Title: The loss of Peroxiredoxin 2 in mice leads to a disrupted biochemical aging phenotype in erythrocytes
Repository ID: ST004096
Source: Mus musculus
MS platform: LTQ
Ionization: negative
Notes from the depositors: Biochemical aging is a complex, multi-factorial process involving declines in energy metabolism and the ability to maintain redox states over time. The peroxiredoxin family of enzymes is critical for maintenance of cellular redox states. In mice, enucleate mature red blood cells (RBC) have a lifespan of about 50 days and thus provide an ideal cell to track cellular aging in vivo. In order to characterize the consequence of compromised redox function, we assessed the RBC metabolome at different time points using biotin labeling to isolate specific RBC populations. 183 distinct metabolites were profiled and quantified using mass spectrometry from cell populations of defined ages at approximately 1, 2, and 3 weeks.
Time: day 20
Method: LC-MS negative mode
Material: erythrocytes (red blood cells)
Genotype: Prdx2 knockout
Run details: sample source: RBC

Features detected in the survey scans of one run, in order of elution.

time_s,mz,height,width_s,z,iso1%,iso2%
270,478.4,9.7e2,6,-,-,-
271,356.1,1.8e3,11,-,-,-
271,528.3,1.5e3,5,-,-,-
271,474.7,1.2e3,8,-,-,-
271,445.0,1.2e3,4,-,-,-
271,583.6,9.6e2,6,-,-,-
271,242.1,2.5e3,4,-,-,-
271,480.4,1.6e3,4,-,-,-
271,344.1,1.3e3,6,-,-,-
271,562.4,1.2e3,4,-,-,-
271,430.3,1.1e3,5,-,-,-
271,472.7,9.5e2,3,-,-,-
272,440.5,4.4e3,15,-,-,-
272,286.8,3.1e3,7,-,-,-
272,348.3,1.8e3,7,-,-,-
272,373.2,1.7e3,3,-,-,-
272,331.6,1.3e3,3,-,-,-
272,357.8,1.1e3,6,-,-,-
272,344.5,1.0e3,5,-,-,-
272,443.8,1.0e3,8,-,-,-
272,369.3,9.9e2,15,-,-,-
272,499.0,9.4e2,3,-,-,-
272,457.1,7.9e3,2,1,37,-
272,365.4,1.5e3,8,-,-,-
272,427.0,1.3e3,8,-,-,-
272,247.1,1.2e3,12,-,-,-
272,343.2,1.2e3,4,-,-,-
272,366.5,1.1e3,8,-,-,-
272,526.0,1.1e3,3,-,-,-
272,404.6,1.1e3,5,-,-,-
272,294.4,1.1e3,6,-,-,-
272,380.8,9.4e2,4,-,-,-
273,546.4,1.4e3,11,-,-,-
273,438.8,1.2e3,5,-,-,-
273,433.5,1.1e3,4,-,-,-
273,454.3,9.8e2,5,-,-,-
273,577.3,9.8e2,2,-,-,-
273,228.3,3.6e3,5,-,-,-
273,579.0,1.5e3,4,-,-,-
273,363.0,1.1e3,12,-,-,-
274,578.0,2.2e3,6,-,-,-
274,546.2,2.2e3,9,1,31,-
274,524.3,1.9e3,11,-,-,-
274,378.9,1.6e3,11,-,-,-
274,372.0,1.4e3,2,-,-,-
274,677.4,1.1e3,3,-,-,-
274,492.4,9.9e2,3,-,-,-
274,302.1,9.8e2,2,-,-,-
274,413.6,9.5e2,12,-,-,-
274,142.2,1.9e3,3,-,-,-
274,267.0,1.8e3,5,-,-,-
274,268.2,1.7e3,3,-,-,-
274,372.8,1.7e3,4,-,-,-
274,528.0,1.3e3,5,-,-,-
274,507.0,1.0e3,5,-,-,-
274,382.7,1.0e3,4,-,-,-
274,460.7,1.0e3,5,-,-,-
274,491.8,1.0e3,6,-,-,-
274,174.3,8.3e3,3,-,-,-
274,272.4,2.1e3,5,-,-,-
274,403.5,1.4e3,3,-,-,-
274,514.3,1.4e3,2,-,-,-
274,609.9,1.1e3,3,-,-,-
274,582.4,1.0e3,5,-,-,-
275,367.7,1.9e3,7,-,-,-
275,406.8,1.8e3,3,-,-,-
275,387.5,1.6e3,5,-,-,-
275,501.3,1.4e3,4,-,-,-
275,354.9,1.3e3,3,-,-,-
275,363.4,1.2e3,13,-,-,-
275,340.4,1.1e3,6,-,-,-
275,479.7,1.0e3,4,-,-,-
275,572.4,9.9e2,4,-,-,-
275,497.9,9.3e2,3,-,-,-
275,310.6,1.7e3,3,-,-,-
275,478.8,1.4e3,5,-,-,-
275,493.4,1.2e3,3,-,-,-
276,311.3,5.6e3,3,-,-,-
276,401.8,1.5e3,4,-,-,-
276,252.5,1.4e3,5,-,-,-
276,364.5,1.4e3,3,-,-,-
276,240.3,1.4e3,2,-,-,-
276,376.5,1.3e3,4,-,-,-
276,539.9,1.2e3,7,-,-,-
276,476.0,1.2e3,3,-,-,-
276,469.6,1.0e3,9,-,-,-
276,396.6,2.5e3,6,-,-,-
276,321.4,2.0e3,5,-,-,-
276,497.0,1.3e3,4,-,-,-
276,479.3,1.2e3,2,-,-,-
276,266.2,1.2e3,5,-,-,-
276,680.5,1.2e3,4,-,-,-
276,466.0,9.9e2,5,-,-,-
276,427.7,9.5e2,4,-,-,-
277,322.8,1.8e3,4,-,-,-
277,673.1,1.5e3,2,1,35,-
277,437.9,1.3e3,4,-,-,-
277,468.4,1.3e3,8,-,-,-
277,540.3,1.2e3,3,-,-,-
277,429.7,1.2e3,6,-,-,-
